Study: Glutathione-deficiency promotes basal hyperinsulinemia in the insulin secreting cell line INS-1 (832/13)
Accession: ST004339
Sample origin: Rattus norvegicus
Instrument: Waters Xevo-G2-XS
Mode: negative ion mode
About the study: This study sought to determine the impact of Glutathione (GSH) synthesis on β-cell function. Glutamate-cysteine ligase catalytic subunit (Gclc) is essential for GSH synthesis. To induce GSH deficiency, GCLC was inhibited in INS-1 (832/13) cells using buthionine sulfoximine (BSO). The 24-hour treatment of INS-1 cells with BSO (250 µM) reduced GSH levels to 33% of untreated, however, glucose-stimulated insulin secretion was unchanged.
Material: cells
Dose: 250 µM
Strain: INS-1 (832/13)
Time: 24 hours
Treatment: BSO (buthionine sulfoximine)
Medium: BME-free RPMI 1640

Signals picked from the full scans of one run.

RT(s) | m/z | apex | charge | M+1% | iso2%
442 | 404.130 | 1.4e4 | 1 | 22 | -
443 | 228.051 | 2.9e4 | 1 | 11 | -
443 | 877.323 | 2.6e4 | 1 | 39 | 12
443 | 246.061 | 2.0e4 | - | - | -
443 | 536.067 | 8.3e3 | 1 | 21 | -
443 | 356.989 | 2.0e4 | 1 | 9 | 8
443 | 383.075 | 1.3e4 | 1 | 17 | -
443 | 519.050 | 8.3e3 | - | - | -
443 | 399.923 | 7.2e4 | 1 | 5 | 3
443 | 188.055 | 1.1e4 | 1 | 9 | -
444 | 322.994 | 2.5e4 | - | - | -
444 | 548.084 | 7.0e3 | 1 | 30 | -
444 | 545.980 | 2.4e4 | 1 | 12 | -
444 | 712.759 | 9.3e3 | 2 | 75 | -
444 | 713.259 | 6.5e3 | 2 | 54 | -
444 | 442.012 | 6.2e3 | 1 | 16 | -
444 | 503.999 | 2.9e4 | 1 | 15 | -
444 | 853.054 | 2.6e4 | 1 | 24 | -
444 | 875.036 | 1.0e4 | 1 | 28 | -
444 | 405.080 | 8.8e3 | - | - | -
445 | 243.019 | 4.8e4 | - | - | -
445 | 448.004 | 4.4e4 | 1 | 11 | -
445 | 485.987 | 9.0e3 | 1 | 15 | -
445 | 505.989 | 6.4e3 | - | - | -
445 | 567.961 | 6.0e3 | - | - | -
445 | 427.402 | 5.4e4 | - | - | -
445 | 372.104 | 1.6e4 | 1 | 20 | -
445 | 467.977 | 1.6e4 | 1 | 12 | -
445 | 427.610 | 1.6e4 | - | - | -
445 | 134.046 | 1.2e4 | - | - | -
445 | 328.043 | 1.1e4 | - | - | -
445 | 1023.494 | 6.1e3 | 2 | 109 | -
445 | 576.191 | 5.3e3 | 1 | 38 | -
445 | 354.061 | 3.9e4 | - | - | -
445 | 390.114 | 3.7e4 | 1 | 16 | -
445 | 172.956 | 6.9e3 | - | - | -
445 | 386.048 | 5.6e3 | - | - | -
445 | 262.058 | 1.8e4 | - | - | -
445 | 263.163 | 5.5e3 | - | - | -
446 | 244.045 | 1.6e4 | - | - | -
446 | 629.137 | 1.5e4 | - | - | -
446 | 128.034 | 9.1e3 | - | - | -
446 | 631.069 | 8.3e3 | 1 | 23 | -
446 | 440.139 | 1.7e4 | 1 | 19 | 10
446 | 146.045 | 1.6e4 | 1 | 7 | -
446 | 467.090 | 1.5e4 | 1 | 19 | -
446 | 537.184 | 1.5e4 | 1 | 29 | -
446 | 424.048 | 6.0e3 | - | - | -
446 | 543.203 | 5.2e3 | 1 | 38 | -
446 | 408.123 | 4.0e4 | 1 | 16 | 4
446 | 187.107 | 1.8e4 | - | - | -
446 | 276.072 | 1.5e4 | - | - | -
446 | 975.222 | 7.7e3 | 1 | 29 | -
446 | 1158.290 | 5.3e3 | - | - | -
447 | 477.190 | 3.9e4 | 1 | 18 | 5
447 | 307.151 | 3.8e4 | - | - | -
447 | 401.068 | 3.5e4 | 1 | 15 | 10
447 | 346.055 | 2.2e4 | 1 | 15 | -
447 | 463.170 | 1.5e4 | 1 | 19 | -
447 | 376.100 | 8.5e3 | 1 | 23 | -
447 | 476.192 | 7.8e3 | - | - | -
447 | 280.036 | 7.7e4 | 1 | 6 | -
447 | 96.968 | 4.8e4 | - | - | -
447 | 228.063 | 3.5e4 | 1 | 7 | 4
447 | 122.983 | 2.1e4 | - | - | -
447 | 829.234 | 1.6e4 | 1 | 22 | -
447 | 1012.301 | 1.4e4 | 1 | 28 | -
447 | 1195.369 | 9.1e3 | 1 | 48 | 12
447 | 646.168 | 8.0e3 | 1 | 17 | -
447 | 168.278 | 7.4e3 | - | - | -
447 | 308.098 | 6.7e4 | 1 | 12 | 3
447 | 182.058 | 4.2e4 | 1 | 6 | -
447 | 239.017 | 4.1e4 | 1 | 8 | 10
447 | 628.157 | 2.3e4 | - | - | -
447 | 132.029 | 2.1e4 | - | - | -
447 | 174.040 | 1.9e4 | - | - | -
447 | 186.039 | 9.7e3 | - | - | -
447 | 204.049 | 8.8e3 | - | - | -
447 | 811.226 | 7.6e3 | 1 | 29 | -
447 | 120.011 | 7.2e3 | - | - | -
447 | 445.091 | 5.9e3 | - | - | -
447 | 217.082 | 5.7e3 | - | - | -
448 | 237.090 | 2.6e4 | 1 | 11 | -
448 | 290.087 | 1.3e4 | - | - | -
448 | 274.072 | 7.6e3 | - | - | -
448 | 301.072 | 6.8e3 | - | - | -
448 | 362.048 | 6.3e3 | - | - | -
448 | 218.067 | 5.1e3 | - | - | -
448 | 316.084 | 4.7e4 | 1 | 15 | 7
448 | 315.097 | 3.4e4 | - | - | -
448 | 288.087 | 1.7e4 | - | - | -
448 | 259.020 | 1.4e4 | - | - | -
448 | 133.013 | 7.9e3 | - | - | -
448 | 867.887 | 7.7e3 | 2 | 87 | -
448 | 314.102 | 6.2e3 | - | - | -
448 | 438.134 | 5.3e3 | 1 | 25 | -
449 | 184.985 | 2.8e4 | - | - | -
449 | 275.086 | 5.3e4 | - | - | -
449 | 285.120 | 7.6e3 | - | - | -
450 | 148.964 | 2.6e4 | 1 | 4 | -
